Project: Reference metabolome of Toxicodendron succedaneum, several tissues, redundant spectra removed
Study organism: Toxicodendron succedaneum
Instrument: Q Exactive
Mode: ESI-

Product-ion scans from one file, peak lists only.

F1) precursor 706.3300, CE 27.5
ion at 61.988, 100 | ion at 209.118, 4 | ion at 674.347, 4 | ion at 183.139, 2

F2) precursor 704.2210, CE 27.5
ion at 61.988, 100 | ion at 59.014, 2

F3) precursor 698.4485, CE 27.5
ion at 61.988, 100

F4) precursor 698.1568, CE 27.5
ion at 160.040, 100 | ion at 366.083, 44 | ion at 161.044, 5 | ion at 204.030, 4 | ion at 367.086, 4 | ion at 116.051, 3

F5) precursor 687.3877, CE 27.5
ion at 255.233, 100 | ion at 343.264, 94 | ion at 281.249, 55 | ion at 451.174, 40 | ion at 223.134, 24 | ion at 78.959, 22 | ion at 152.996, 20 | ion at 253.217, 12 | ion at 122.037, 12 | ion at 687.386, 10

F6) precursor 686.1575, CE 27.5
ion at 623.161, 100 | ion at 314.043, 63 | ion at 299.020, 54 | ion at 271.025, 30 | ion at 315.050, 26 | ion at 624.166, 20 | ion at 125.025, 13 | ion at 169.014, 12 | ion at 116.928, 11 | ion at 61.988, 8

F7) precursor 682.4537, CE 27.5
ion at 61.988, 100 | ion at 277.217, 5 | ion at 255.233, 3

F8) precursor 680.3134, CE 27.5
ion at 61.988, 100

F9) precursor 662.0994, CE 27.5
ion at 599.104, 100 | ion at 169.014, 64 | ion at 125.025, 42 | ion at 284.032, 25 | ion at 285.040, 22 | ion at 255.030, 20 | ion at 600.107, 17 | ion at 313.056, 15 | ion at 227.035, 9 | ion at 107.014, 9

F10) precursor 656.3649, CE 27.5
ion at 61.988, 100 | ion at 211.134, 2

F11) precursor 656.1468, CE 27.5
ion at 61.988, 100 | ion at 593.151, 71 | ion at 284.033, 57 | ion at 255.030, 40 | ion at 227.035, 22 | ion at 594.154, 10 | ion at 285.039, 10 | ion at 256.035, 5

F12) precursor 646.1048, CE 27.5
ion at 583.109, 100 | ion at 300.027, 83 | ion at 271.025, 44 | ion at 301.034, 30 | ion at 255.030, 28 | ion at 584.113, 14 | ion at 125.024, 14 | ion at 61.988, 13 | ion at 151.003, 11 | ion at 463.088, 11
